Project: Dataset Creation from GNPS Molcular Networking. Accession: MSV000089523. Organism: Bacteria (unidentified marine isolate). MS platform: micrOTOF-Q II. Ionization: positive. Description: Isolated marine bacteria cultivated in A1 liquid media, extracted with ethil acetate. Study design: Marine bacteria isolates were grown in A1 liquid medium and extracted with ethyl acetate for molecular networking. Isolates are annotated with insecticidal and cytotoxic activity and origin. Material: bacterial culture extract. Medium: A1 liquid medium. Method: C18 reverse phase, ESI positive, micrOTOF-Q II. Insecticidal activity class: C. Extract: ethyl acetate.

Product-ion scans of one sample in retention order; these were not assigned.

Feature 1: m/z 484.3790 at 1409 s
50-100%: 482.349
20-50%: 481.345, 327.196, 291.239
5-20%: 482.126, 468.356, 332.301, 283.159, 277.192, 133.085

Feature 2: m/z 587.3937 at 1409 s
50-100%: 587.385
20-50%: 313.227
5-20%: 327.284, 314.223, 299.232, 295.212, 293.201, 292.263, 291.240, 101.030

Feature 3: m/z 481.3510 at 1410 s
50-100%: 481.347
5-20%: 479.321, 327.205
0-5%: 411.321, 307.215, 283.159, 280.185, 273.234, 270.221, 133.087

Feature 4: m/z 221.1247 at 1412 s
50-100%: 121.060, 115.049, 106.080, 93.065, 91.054
20-50%: 131.043, 118.074, 105.063, 103.052
5-20%: 119.074

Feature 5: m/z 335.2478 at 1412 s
50-100%: 291.241
20-50%: 292.242
5-20%: 319.287, 318.216, 316.203, 119.079, 112.117, 97.092, 96.041, 89.054

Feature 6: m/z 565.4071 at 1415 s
50-100%: 565.401
5-20%: 563.367, 291.242, 279.233
0-5%: 562.383, 547.386, 355.260, 309.219, 292.245, 281.191

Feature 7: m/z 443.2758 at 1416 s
50-100%: 443.276
5-20%: 331.215, 309.244, 307.220
0-5%: 441.474, 441.283, 441.033, 425.340, 407.288, 308.223

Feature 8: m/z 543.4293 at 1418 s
50-100%: 426.103, 291.242, 269.200, 109.096, 105.068
20-50%: 541.284, 292.050, 270.029, 133.096, 91.046

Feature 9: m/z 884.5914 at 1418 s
50-100%: 600.340, 599.342
20-50%: 868.538, 603.418, 601.346, 581.439, 354.232, 332.227, 319.227, 313.217

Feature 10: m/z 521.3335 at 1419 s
50-100%: 288.083, 270.071, 105.069
20-50%: 521.329, 310.235, 309.235
5-20%: 404.124, 336.326, 291.250, 271.078

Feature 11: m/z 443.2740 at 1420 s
50-100%: 443.273
5-20%: 309.237, 307.220
0-5%: 441.266, 371.138, 331.214, 308.221, 305.194, 267.202, 107.047

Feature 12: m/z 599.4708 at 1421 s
50-100%: 313.226, 309.236
20-50%: 310.237
5-20%: 597.406, 354.250, 315.231, 314.222, 311.233, 291.238
0-5%: 355.259
